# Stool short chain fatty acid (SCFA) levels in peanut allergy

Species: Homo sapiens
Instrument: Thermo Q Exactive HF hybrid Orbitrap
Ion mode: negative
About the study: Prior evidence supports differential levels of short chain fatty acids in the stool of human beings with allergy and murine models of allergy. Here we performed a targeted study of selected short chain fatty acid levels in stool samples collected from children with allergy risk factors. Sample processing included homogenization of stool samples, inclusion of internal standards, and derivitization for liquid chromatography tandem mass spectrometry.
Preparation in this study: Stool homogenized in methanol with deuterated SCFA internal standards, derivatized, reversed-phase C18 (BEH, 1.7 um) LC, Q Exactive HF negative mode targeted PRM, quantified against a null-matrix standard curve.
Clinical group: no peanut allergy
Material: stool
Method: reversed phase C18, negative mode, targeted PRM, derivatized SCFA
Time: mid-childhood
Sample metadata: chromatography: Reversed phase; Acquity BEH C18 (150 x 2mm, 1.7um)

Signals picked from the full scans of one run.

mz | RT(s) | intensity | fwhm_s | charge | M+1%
313.0324 | 384 | 6.3e3 | 15 | - | -
160.9822 | 384 | 5.8e3 | 20 | - | -
331.0822 | 385 | 1.1e4 | 3 | - | -
191.1447 | 385 | 1.1e4 | 3 | - | -
184.9182 | 385 | 8.2e3 | 3 | - | -
202.9182 | 385 | 5.6e3 | 13 | - | -
374.9074 | 386 | 1.1e4 | 65 | - | -
166.9262 | 386 | 9.1e3 | 26 | - | -
207.0085 | 386 | 6.9e3 | 43 | - | -
172.8316 | 386 | 5.4e3 | 10 | - | -
235.9906 | 386 | 1.7e4 | 6 | - | -
362.1479 | 386 | 7.1e3 | 2 | - | -
202.9972 | 386 | 5.8e3 | 10 | - | -
292.0582 | 386 | 2.5e4 | 3 | - | -
334.9980 | 386 | 7.4e3 | 59 | - | -
161.0450 | 386 | 5.5e3 | 8 | - | -
198.9225 | 387 | 1.2e4 | 65 | - | -
243.0098 | 387 | 6.1e3 | 3 | - | -
399.0107 | 387 | 5.4e3 | 3 | - | -
202.0145 | 387 | 6.3e3 | 3 | - | -
360.9542 | 388 | 1.0e4 | 3 | - | -
242.8749 | 388 | 6.7e3 | 38 | - | -
198.8851 | 388 | 6.2e3 | 12 | - | -
327.0590 | 388 | 1.1e4 | 3 | - | -
362.9520 | 388 | 7.6e3 | 3 | - | -
326.9893 | 388 | 5.5e3 | 9 | - | -
212.9959 | 388 | 5.4e3 | 2 | - | -
211.9925 | 389 | 6.4e3 | 56 | - | -
231.0089 | 389 | 6.1e3 | 6 | - | -
218.8538 | 389 | 5.8e3 | 7 | - | -
235.8614 | 389 | 1.8e4 | 5 | - | -
174.9975 | 389 | 8.4e3 | 7 | - | -
174.8285 | 389 | 6.1e3 | 6 | - | -
327.8600 | 390 | 6.4e3 | 28 | - | -
252.0994 | 391 | 5.8e3 | 3 | - | -
311.8526 | 391 | 5.6e3 | 13 | - | -
235.9908 | 391 | 1.8e4 | 3 | - | -
207.9844 | 391 | 8.2e3 | 3 | - | -
156.9247 | 391 | 6.6e3 | 11 | - | -
169.0501 | 391 | 5.6e3 | 4 | - | -
298.1051 | 392 | 6.2e3 | 2 | - | -
184.9182 | 392 | 8.0e3 | 3 | - | -
160.9821 | 392 | 5.5e3 | 7 | - | -
235.8617 | 393 | 1.7e4 | 3 | - | -
336.0417 | 393 | 7.9e3 | 2 | - | -
206.8401 | 393 | 6.2e3 | 5 | - | -
163.0395 | 393 | 5.8e3 | 16 | - | -
341.0049 | 393 | 5.7e3 | 9 | - | -
171.9465 | 393 | 5.5e3 | 14 | - | -
202.9182 | 394 | 7.2e3 | 6 | - | -
206.9885 | 395 | 1.4e4 | 64 | - | -
207.9844 | 395 | 7.9e3 | 4 | - | -
235.9907 | 395 | 1.7e4 | 4 | - | -
319.0029 | 395 | 5.9e3 | 13 | - | -
337.1163 | 396 | 1.5e4 | 3 | - | -
235.8616 | 397 | 1.8e4 | 4 | - | -
233.9106 | 397 | 5.6e3 | 3 | - | -
174.8286 | 397 | 5.6e3 | 11 | - | -
288.9011 | 397 | 5.6e3 | 4 | - | -
373.5744 | 397 | 1.4e4 | 9 | - | -
200.9193 | 398 | 7.1e3 | 62 | - | -
299.1156 | 398 | 2.9e4 | 3 | - | -
299.9352 | 398 | 1.2e4 | 2 | - | -
289.9064 | 398 | 1.0e4 | 3 | - | -
291.9034 | 398 | 7.6e3 | 3 | - | -
211.0463 | 399 | 1.6e4 | 3 | - | -
269.8456 | 399 | 6.0e3 | 14 | - | -
346.1243 | 399 | 1.8e4 | 1 | - | -
309.9640 | 399 | 1.8e4 | 3 | - | -
235.9906 | 399 | 1.8e4 | 5 | - | -
218.9886 | 399 | 1.3e4 | 29 | - | -
207.9842 | 399 | 7.7e3 | 5 | - | -
290.9916 | 399 | 5.6e3 | 2 | - | -
266.1152 | 399 | 2.4e4 | 4 | - | -
168.9805 | 399 | 5.5e3 | 13 | - | -
252.9953 | 399 | 5.4e3 | 16 | - | -
242.8749 | 399 | 5.5e3 | 12 | - | -
386.2320 | 400 | 2.6e4 | 3 | 1 | 20
422.2088 | 400 | 1.5e4 | 2 | - | -
449.2279 | 400 | 1.2e4 | 3 | - | -
195.9068 | 400 | 5.7e3 | 12 | - | -
402.1176 | 400 | 6.4e3 | 2 | - | -
424.2058 | 400 | 5.5e3 | 1 | - | -
280.0580 | 401 | 1.3e4 | 3 | - | -
287.0891 | 401 | 6.0e3 | 4 | - | -
175.0183 | 401 | 5.6e3 | 24 | - | -
206.8401 | 401 | 6.1e3 | 5 | - | -
190.9922 | 401 | 6.0e3 | 2 | - | -
191.9313 | 401 | 5.7e3 | 3 | - | -
212.9108 | 401 | 5.7e3 | 9 | - | -
172.8315 | 401 | 5.6e3 | 4 | - | -
345.0386 | 401 | 5.6e3 | 10 | - | -
341.0049 | 401 | 5.5e3 | 10 | - | -
359.8720 | 401 | 5.4e3 | 29 | - | -
174.9982 | 401 | 8.0e3 | 3 | - | -
225.0620 | 401 | 5.4e3 | 18 | - | -
182.8963 | 402 | 5.6e3 | 21 | - | -
202.9183 | 402 | 5.6e3 | 6 | - | -
256.9555 | 402 | 6.6e3 | 19 | - | -
492.1824 | 402 | 6.1e3 | 15 | - | -
